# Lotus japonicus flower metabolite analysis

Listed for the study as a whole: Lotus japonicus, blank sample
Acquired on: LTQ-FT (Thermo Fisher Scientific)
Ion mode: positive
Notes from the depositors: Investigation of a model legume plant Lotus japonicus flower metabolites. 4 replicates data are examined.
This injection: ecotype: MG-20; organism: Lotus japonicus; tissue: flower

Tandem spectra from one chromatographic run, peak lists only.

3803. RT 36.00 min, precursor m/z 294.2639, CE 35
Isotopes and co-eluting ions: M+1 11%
250.174, 0.06; 249.020, 1.00; 173.068, 0.03

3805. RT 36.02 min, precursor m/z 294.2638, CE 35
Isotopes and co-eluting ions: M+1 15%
250.018, 0.09; 249.012, 1.00; 173.225, 0.02

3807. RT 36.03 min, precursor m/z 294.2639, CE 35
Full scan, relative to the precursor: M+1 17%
250.170, 0.06; 249.040, 1.00; 173.064, 0.03

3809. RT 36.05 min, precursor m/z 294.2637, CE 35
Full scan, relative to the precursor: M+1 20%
249.988, 0.10; 249.023, 1.00; 172.958, 0.02

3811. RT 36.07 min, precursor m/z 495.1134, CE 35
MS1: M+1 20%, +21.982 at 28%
334.071, 0.04; 333.075, 1.00

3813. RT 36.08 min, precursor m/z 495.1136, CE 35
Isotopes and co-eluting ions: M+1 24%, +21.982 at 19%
334.076, 0.02; 333.127, 1.00

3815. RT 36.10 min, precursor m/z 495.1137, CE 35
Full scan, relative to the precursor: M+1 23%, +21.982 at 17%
334.010, 0.04; 333.110, 1.00

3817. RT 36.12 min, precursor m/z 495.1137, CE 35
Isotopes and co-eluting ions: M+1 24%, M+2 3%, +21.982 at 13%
334.051, 0.03; 333.065, 1.00

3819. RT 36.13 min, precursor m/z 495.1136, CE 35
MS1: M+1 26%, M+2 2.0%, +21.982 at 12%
334.223, 0.01; 333.128, 1.00

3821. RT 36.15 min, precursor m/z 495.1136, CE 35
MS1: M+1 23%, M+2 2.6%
334.061, 0.03; 333.057, 1.00

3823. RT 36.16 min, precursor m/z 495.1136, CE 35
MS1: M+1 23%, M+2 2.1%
334.116, 0.03; 333.124, 1.00

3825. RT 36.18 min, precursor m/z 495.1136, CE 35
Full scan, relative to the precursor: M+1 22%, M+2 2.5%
334.151, 0.01; 333.148, 1.00

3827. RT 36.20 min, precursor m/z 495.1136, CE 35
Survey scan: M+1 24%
334.020, 0.03; 333.077, 1.00

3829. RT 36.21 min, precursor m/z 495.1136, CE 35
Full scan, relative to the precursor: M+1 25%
333.114, 1.00

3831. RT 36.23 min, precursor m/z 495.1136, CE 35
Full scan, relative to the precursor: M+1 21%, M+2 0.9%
334.018, 0.04; 333.075, 1.00

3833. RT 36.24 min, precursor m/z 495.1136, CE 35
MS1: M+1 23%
333.954, 0.03; 333.089, 1.00

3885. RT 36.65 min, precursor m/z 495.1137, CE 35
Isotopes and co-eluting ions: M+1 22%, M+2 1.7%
334.128, 0.01; 333.067, 1.00

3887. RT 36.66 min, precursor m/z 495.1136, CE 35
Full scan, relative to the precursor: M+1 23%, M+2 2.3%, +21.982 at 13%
334.099, 0.02; 333.070, 1.00

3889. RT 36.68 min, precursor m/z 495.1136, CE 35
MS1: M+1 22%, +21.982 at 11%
333.110, 1.00

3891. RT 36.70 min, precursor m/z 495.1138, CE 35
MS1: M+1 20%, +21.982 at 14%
334.080, 0.02; 333.072, 1.00

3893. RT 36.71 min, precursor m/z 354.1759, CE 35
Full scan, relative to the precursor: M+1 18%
319.952, 0.11; 318.832, 1.00; 301.959, 0.03; 300.974, 0.27; 266.118, 0.02; 250.045, 0.01; 248.887, 0.15; 232.101, 0.04; 231.010, 0.34; 126.956, 0.05; 104.992, 0.03

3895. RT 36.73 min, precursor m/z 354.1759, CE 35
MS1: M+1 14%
319.830, 0.10; 318.825, 1.00; 302.097, 0.03; 300.984, 0.24; 266.088, 0.01; 249.970, 0.01; 248.986, 0.14; 248.225, 0.02; 231.960, 0.02; 230.948, 0.31; 126.986, 0.04; 105.005, 0.03

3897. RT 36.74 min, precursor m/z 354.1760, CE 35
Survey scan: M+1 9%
319.910, 0.09; 318.889, 1.00; 302.007, 0.03; 300.926, 0.26; 266.111, 0.02; 249.950, 0.01; 248.968, 0.12; 248.311, 0.04; 231.986, 0.04; 230.940, 0.33; 127.048, 0.05; 105.078, 0.02

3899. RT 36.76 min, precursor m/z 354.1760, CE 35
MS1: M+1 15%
319.884, 0.08; 318.903, 1.00; 301.998, 0.03; 300.947, 0.24; 266.041, 0.02; 250.014, 0.01; 248.855, 0.15; 232.022, 0.02; 230.954, 0.33; 126.967, 0.05; 105.089, 0.02

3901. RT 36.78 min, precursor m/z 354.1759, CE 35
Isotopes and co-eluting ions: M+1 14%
319.833, 0.07; 318.831, 1.00; 301.955, 0.03; 300.994, 0.30; 266.050, 0.02; 249.950, 0.01; 248.947, 0.13; 248.177, 0.03; 232.057, 0.03; 230.990, 0.34; 127.023, 0.05; 104.947, 0.03

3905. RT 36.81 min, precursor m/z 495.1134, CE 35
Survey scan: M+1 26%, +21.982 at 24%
334.098, 0.01; 333.114, 1.00

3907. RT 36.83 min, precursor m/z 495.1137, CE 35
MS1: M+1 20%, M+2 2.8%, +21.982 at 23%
334.095, 0.02; 333.056, 1.00

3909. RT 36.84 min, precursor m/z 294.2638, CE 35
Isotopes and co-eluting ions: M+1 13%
272.469, 0.01; 250.122, 0.09; 249.047, 1.00; 173.095, 0.02

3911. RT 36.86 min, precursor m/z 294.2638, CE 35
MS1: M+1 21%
250.107, 0.09; 249.038, 1.00; 173.002, 0.03

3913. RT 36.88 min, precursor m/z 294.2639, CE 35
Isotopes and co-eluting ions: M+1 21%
272.594, 0.01; 250.076, 0.09; 249.053, 1.00; 173.016, 0.03

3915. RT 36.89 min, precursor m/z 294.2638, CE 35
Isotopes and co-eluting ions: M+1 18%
250.001, 0.06; 249.029, 1.00; 173.064, 0.02

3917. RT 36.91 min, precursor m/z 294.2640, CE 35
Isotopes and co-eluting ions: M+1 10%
250.062, 0.08; 249.017, 1.00; 173.078, 0.02

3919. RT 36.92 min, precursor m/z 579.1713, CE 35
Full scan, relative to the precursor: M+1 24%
561.197, 0.01; 533.055, 0.02; 433.990, 0.02; 432.976, 1.00; 287.061, 0.07

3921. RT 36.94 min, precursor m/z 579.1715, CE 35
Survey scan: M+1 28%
434.187, 0.01; 433.031, 1.00; 287.159, 0.07

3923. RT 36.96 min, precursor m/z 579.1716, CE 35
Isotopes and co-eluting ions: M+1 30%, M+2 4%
432.994, 1.00; 287.057, 0.06

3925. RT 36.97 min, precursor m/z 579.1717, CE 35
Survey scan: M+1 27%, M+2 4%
433.951, 0.01; 432.927, 1.00; 287.080, 0.08

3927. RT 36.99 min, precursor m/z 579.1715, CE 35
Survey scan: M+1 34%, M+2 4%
433.024, 1.00; 287.220, 0.07

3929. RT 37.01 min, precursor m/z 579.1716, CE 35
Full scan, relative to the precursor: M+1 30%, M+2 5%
432.932, 1.00; 287.117, 0.08

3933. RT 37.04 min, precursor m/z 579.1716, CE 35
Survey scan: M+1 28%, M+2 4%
432.931, 1.00; 287.073, 0.07

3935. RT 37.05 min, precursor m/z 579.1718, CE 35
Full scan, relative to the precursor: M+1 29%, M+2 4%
434.162, 0.01; 433.010, 1.00; 287.110, 0.07

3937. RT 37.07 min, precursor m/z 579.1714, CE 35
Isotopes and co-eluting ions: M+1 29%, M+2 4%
433.970, 0.01; 432.967, 1.00; 287.120, 0.07

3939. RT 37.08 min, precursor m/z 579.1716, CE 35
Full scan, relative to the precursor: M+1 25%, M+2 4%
433.003, 1.00; 287.072, 0.07

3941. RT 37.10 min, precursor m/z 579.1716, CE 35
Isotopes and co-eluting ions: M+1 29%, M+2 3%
434.148, 0.02; 433.010, 1.00; 287.033, 0.07

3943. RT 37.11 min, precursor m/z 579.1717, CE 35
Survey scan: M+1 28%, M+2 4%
434.069, 0.01; 433.031, 1.00; 287.092, 0.06

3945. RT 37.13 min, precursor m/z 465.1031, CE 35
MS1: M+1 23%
304.146, 0.01; 303.025, 1.00

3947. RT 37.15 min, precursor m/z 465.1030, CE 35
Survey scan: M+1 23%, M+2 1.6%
303.937, 0.01; 303.092, 1.00

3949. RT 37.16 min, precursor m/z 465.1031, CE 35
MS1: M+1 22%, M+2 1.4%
303.116, 1.00

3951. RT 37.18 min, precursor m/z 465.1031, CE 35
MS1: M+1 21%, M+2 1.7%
303.037, 1.00

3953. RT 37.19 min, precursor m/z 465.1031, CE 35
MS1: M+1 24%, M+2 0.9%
303.048, 1.00

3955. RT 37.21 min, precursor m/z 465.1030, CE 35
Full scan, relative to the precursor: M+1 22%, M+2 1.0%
303.077, 1.00

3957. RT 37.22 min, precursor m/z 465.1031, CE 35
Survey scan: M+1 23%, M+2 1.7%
304.112, 0.01; 303.071, 1.00

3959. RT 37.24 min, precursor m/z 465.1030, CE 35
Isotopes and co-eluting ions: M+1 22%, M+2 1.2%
303.049, 1.00

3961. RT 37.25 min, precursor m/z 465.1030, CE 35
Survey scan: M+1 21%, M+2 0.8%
303.064, 1.00

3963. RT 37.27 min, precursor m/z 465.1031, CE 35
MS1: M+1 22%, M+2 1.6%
303.060, 1.00

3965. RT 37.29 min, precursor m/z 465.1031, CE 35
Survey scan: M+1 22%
303.929, 0.01; 303.084, 1.00

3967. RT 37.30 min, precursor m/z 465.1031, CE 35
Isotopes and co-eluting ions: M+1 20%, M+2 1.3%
304.028, 0.02; 303.066, 1.00

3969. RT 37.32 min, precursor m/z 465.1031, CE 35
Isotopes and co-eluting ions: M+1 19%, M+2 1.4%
303.084, 1.00

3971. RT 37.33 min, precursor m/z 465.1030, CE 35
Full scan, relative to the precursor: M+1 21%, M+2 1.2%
303.096, 1.00

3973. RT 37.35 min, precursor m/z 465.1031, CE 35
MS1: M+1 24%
304.153, 0.01; 303.024, 1.00

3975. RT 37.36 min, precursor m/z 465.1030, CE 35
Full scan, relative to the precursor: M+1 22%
303.908, 0.01; 303.077, 1.00
